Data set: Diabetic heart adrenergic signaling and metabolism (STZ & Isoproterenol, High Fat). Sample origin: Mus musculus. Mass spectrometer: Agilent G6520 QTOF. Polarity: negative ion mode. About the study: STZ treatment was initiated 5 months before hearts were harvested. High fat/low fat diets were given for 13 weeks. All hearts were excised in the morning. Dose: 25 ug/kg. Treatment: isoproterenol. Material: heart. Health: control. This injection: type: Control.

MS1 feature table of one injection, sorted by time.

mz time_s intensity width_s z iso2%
120.032 723 8.3e2 81 - -
959.459 723 7.7e2 15 1 -
836.503 723 1.8e3 99 - -
792.531 723 1.0e3 78 1 55
196.895 723 9.4e2 15 - -
198.889 724 8.0e2 26 - -
280.832 724 7.9e2 21 - -
247.033 726 1.3e3 12 - -
856.483 726 8.7e2 45 - -
862.515 728 1.7e3 15 - -
775.521 729 9.7e2 54 - -
249.021 729 8.4e2 17 - -
336.794 729 8.4e2 23 - -
342.813 729 8.2e2 6 - -
214.859 730 1.1e3 26 - -
233.035 731 1.4e3 11 - -
194.972 731 1.2e3 8 - -
208.064 731 8.0e2 8 - -
192.975 732 1.9e3 11 - -
238.995 732 1.2e3 8 - -
230.930 732 1.1e3 6 - -
326.840 732 8.5e2 19 - -
381.070 733 3.8e3 9 1 -
278.045 733 3.0e3 7 - -
862.501 733 1.4e3 65 - -
238.991 733 1.2e3 7 - -
117.010 733 1.1e3 9 - -
89.019 733 9.3e2 11 - -
293.038 733 8.4e2 5 - -
603.948 733 8.2e2 7 - -
172.968 734 3.5e3 4 - -
208.949 734 1.0e3 7 - -
75.004 734 9.5e2 11 - -
380.076 734 9.4e2 11 - -
309.013 734 8.7e2 6 - -
959.454 734 8.7e2 22 - -
828.964 734 8.3e2 100 - -
203.094 735 3.5e3 12 - -
154.924 735 2.0e3 9 - -
225.085 735 2.0e3 16 - -
